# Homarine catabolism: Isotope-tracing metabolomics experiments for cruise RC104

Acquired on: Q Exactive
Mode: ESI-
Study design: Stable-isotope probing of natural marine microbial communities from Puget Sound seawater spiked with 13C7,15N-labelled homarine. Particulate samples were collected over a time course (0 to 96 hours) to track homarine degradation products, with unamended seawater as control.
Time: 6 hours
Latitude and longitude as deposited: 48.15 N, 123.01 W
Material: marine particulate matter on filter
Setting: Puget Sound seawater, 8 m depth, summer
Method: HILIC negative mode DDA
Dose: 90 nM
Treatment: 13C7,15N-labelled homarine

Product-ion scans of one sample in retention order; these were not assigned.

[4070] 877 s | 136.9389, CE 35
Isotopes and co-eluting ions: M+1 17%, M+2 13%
mz;abundance
136.939;100.0

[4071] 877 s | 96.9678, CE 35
mz;abundance
79.956;100.0

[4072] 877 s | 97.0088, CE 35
mz;abundance
79.956;100.0

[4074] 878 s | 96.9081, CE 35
mz;abundance
79.956;100.0

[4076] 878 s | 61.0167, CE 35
mz;abundance
60.992;100.0

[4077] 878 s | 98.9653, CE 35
mz;abundance
81.952;21.7
81.960;2.9
98.963;100.0

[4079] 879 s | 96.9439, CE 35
mz;abundance
79.956;100.0

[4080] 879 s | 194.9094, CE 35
mz;abundance
96.959;100.0

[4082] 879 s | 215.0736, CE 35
mz;abundance
65.957;10.7
66.965;21.7
89.005;2.5
93.053;4.4
135.011;3.2
138.039;2.6
142.996;4.2
144.000;4.3
144.008;4.5
147.100;8.5
149.115;13.0
151.006;2.6
159.011;2.8
215.074;100.0

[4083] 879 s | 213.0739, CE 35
mz;abundance
63.961;47.0
64.969;100.0
65.968;5.4
92.049;13.3
93.053;15.5
136.043;12.7
137.046;10.0
141.000;14.9
142.004;23.4
147.100;32.1
148.112;8.2
149.116;59.8
156.011;7.2
157.015;11.2

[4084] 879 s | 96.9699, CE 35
mz;abundance
79.956;100.0

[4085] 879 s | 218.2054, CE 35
mz;abundance
96.959;40.9
97.958;6.7
98.955;27.8
98.963;5.2
136.939;36.0
137.940;100.0
138.936;80.4
155.951;2.3

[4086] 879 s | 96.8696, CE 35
mz;abundance
79.956;100.0

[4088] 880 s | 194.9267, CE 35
mz;abundance
96.959;100.0

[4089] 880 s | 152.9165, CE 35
mz;abundance
152.917;100.0

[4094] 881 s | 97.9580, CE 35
mz;abundance
80.955;4.0
80.960;0.7
81.952;1.5
97.958;100.0

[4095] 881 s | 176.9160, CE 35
mz;abundance
96.959;100.0
176.916;4.0

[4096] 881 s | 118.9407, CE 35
mz;abundance
95.951;29.6
118.941;100.0

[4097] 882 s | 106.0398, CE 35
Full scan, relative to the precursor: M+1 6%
mz;abundance
59.995;0.6
64.018;10.9
65.013;16.0
106.040;100.0

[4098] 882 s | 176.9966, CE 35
mz;abundance
96.959;100.0

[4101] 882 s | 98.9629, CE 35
mz;abundance
81.952;21.5
81.960;2.9
98.963;100.0

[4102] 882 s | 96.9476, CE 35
mz;abundance
79.956;100.0

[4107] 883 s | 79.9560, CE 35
mz;abundance
79.956;100.0

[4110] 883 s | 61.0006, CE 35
mz;abundance
60.992;100.0

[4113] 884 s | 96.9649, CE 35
mz;abundance
79.956;100.0

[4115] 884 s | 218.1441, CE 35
mz;abundance
96.959;33.3
97.958;6.2
98.955;19.7
98.963;3.7
136.939;27.8
137.940;100.0
138.936;64.2
155.951;2.1
216.023;3.3

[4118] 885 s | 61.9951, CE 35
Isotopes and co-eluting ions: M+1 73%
mz;abundance
61.987;100.0
61.995;33.2

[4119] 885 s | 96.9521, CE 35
mz;abundance
79.956;100.0

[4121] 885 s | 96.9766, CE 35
mz;abundance
79.956;100.0

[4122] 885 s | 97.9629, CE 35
mz;abundance
80.955;23.6
80.960;3.8
81.952;8.0
97.963;100.0

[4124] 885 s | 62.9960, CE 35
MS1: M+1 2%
mz;abundance
55.996;0.5
58.927;0.5
62.996;100.0

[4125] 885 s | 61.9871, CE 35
mz;abundance
61.987;100.0
61.995;33.9

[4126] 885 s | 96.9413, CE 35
mz;abundance
79.956;100.0

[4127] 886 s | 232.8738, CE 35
mz;abundance
96.959;39.4
152.917;100.0
170.927;9.4
232.874;48.2

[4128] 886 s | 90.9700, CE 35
mz;abundance
50.002;8.9
52.980;0.7
59.966;2.4
64.018;1.8
65.013;1.5
74.990;16.4
75.961;2.8
90.970;100.0

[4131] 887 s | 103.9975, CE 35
mz;abundance
50.345;5.4
59.889;4.9
60.008;100.0
61.197;4.8
65.531;5.2
66.036;6.3
69.273;5.4
72.442;5.4
74.361;5.5
82.258;5.6

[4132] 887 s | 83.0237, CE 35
mz;abundance
69.098;0.7
69.103;0.7
70.945;0.6
83.024;100.0

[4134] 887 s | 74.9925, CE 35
mz;abundance
59.966;1.4
74.993;100.0

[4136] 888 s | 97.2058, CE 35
mz;abundance
79.956;100.0

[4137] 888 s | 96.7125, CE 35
mz;abundance
79.956;100.0

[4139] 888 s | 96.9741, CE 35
mz;abundance
79.956;100.0

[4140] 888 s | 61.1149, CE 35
mz;abundance
60.992;100.0

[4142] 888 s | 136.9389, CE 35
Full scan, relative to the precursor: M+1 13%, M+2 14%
mz;abundance
136.939;100.0

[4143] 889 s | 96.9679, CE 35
mz;abundance
79.956;100.0

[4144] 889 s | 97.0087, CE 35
mz;abundance
79.956;100.0

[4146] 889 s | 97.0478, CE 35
mz;abundance
79.956;100.0

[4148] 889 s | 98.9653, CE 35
mz;abundance
81.952;100.0

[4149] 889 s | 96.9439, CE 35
mz;abundance
79.956;100.0

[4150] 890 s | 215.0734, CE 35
mz;abundance
65.957;12.1
66.965;21.0
92.049;2.8
93.053;4.4
138.038;2.9
139.042;1.5
142.996;4.2
144.000;5.3
144.008;5.3
147.100;8.8
149.115;13.8
158.007;2.0
159.011;2.6
215.074;100.0

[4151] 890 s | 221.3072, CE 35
mz;abundance
69.060;7.8
71.999;10.8
98.955;25.6
99.912;8.0
136.939;14.2
137.097;9.6
138.936;100.0
140.932;79.2
140.941;17.5
160.821;7.5
165.970;8.1
174.190;7.5
174.970;8.1
207.140;8.6

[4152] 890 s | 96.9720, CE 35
mz;abundance
79.956;100.0

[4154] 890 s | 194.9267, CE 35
mz;abundance
96.959;100.0

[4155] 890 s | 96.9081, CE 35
mz;abundance
79.956;100.0

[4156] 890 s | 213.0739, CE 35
mz;abundance
63.961;9.6
64.969;19.7
65.968;1.3
92.049;3.0
93.053;2.9
136.043;2.4
137.046;1.6
141.000;3.4
142.004;4.8
147.100;7.5
149.115;12.3
156.011;1.5
157.015;2.2
213.078;100.0

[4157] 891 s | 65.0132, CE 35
mz;abundance
63.906;0.6
64.005;2.5
64.969;1.3
65.013;100.0

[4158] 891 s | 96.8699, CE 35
mz;abundance
79.956;100.0

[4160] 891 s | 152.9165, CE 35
mz;abundance
152.917;100.0

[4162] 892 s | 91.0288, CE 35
mz;abundance
50.002;23.1
59.966;3.7
64.018;3.4
65.013;2.0
66.968;1.2
74.989;22.5
75.961;4.9
79.002;1.6
88.028;1.3
91.029;100.0

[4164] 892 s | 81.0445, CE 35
mz;abundance
64.018;4.8
65.013;19.7
66.947;1.3
78.958;1.3
81.045;100.0

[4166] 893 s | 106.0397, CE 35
mz;abundance
64.018;8.1
64.886;1.7
65.013;13.2
84.108;2.3
97.119;1.9
106.040;100.0

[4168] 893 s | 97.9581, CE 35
mz;abundance
80.955;4.1
81.952;2.1
97.958;100.0

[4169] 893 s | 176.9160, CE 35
mz;abundance
96.959;100.0
176.916;3.8

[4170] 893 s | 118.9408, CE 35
mz;abundance
95.951;29.7
118.941;100.0

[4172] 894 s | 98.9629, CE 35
mz;abundance
81.952;24.1
98.963;100.0

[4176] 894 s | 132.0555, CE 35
mz;abundance
50.002;5.6
64.048;5.0
65.013;13.5
67.029;73.4
68.931;4.9
81.044;20.9
91.029;100.0
93.000;7.5
105.045;35.6
113.074;4.3
116.914;5.0
130.006;5.1
132.056;97.1

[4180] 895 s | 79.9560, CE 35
mz;abundance
79.956;100.0

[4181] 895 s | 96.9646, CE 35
mz;abundance
79.956;100.0

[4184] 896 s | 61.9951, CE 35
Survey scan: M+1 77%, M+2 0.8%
mz;abundance
61.987;100.0
61.995;30.4

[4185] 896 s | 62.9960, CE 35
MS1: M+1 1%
mz;abundance
62.996;100.0

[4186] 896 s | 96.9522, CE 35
mz;abundance
79.956;100.0

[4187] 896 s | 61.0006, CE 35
mz;abundance
60.992;100.0

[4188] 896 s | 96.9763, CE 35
mz;abundance
79.956;100.0

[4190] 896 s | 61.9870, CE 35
mz;abundance
60.992;0.5
61.987;100.0
61.995;31.1

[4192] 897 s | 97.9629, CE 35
mz;abundance
79.956;3.3
80.955;24.2
80.960;3.6
81.952;9.5
97.963;100.0

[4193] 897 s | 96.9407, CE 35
mz;abundance
79.956;100.0

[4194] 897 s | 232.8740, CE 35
mz;abundance
96.959;34.6
152.917;100.0
170.927;10.2
232.874;50.6

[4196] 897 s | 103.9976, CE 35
mz;abundance
53.662;7.7
60.008;100.0
70.096;7.6
73.330;9.8
73.348;8.5
85.486;8.5
87.713;8.6
92.103;8.9

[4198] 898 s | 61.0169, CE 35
mz;abundance
60.992;100.0

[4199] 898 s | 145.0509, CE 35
mz;abundance
59.088;5.8
65.013;10.9
77.013;8.9
78.875;7.8
83.049;7.8
118.040;100.0
124.945;6.3
145.051;47.5

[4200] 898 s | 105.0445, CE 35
mz;abundance
56.903;3.3
64.018;26.4
64.086;3.0
65.013;8.5
105.045;100.0

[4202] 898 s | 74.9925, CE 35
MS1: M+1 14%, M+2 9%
mz;abundance
59.966;1.0
74.993;100.0

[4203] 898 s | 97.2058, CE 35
mz;abundance
79.956;100.0

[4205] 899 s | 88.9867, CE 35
mz;abundance
60.992;100.0
69.082;6.1
88.987;61.9

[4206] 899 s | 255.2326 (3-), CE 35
mz;abundance
156.926;1.4
174.937;3.8
226.900;0.6
234.907;0.6
236.883;3.8
255.233;100.0

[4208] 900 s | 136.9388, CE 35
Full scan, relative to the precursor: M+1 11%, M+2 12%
mz;abundance
136.939;100.0

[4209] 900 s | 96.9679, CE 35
mz;abundance
79.956;100.0

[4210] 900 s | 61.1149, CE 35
mz;abundance
60.992;100.0

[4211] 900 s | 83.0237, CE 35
mz;abundance
65.013;1.2
68.000;0.6
83.024;100.0

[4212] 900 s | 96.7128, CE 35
mz;abundance
79.956;100.0

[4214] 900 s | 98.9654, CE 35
mz;abundance
81.952;21.4
98.963;100.0

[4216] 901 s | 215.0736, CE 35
mz;abundance
65.957;11.1
66.965;22.4
92.049;2.9
93.053;4.0
138.038;2.4
139.042;1.4
142.996;2.6
144.000;5.4
144.008;5.5
147.100;7.2
149.115;14.4
158.007;2.1
159.011;2.7
215.073;100.0
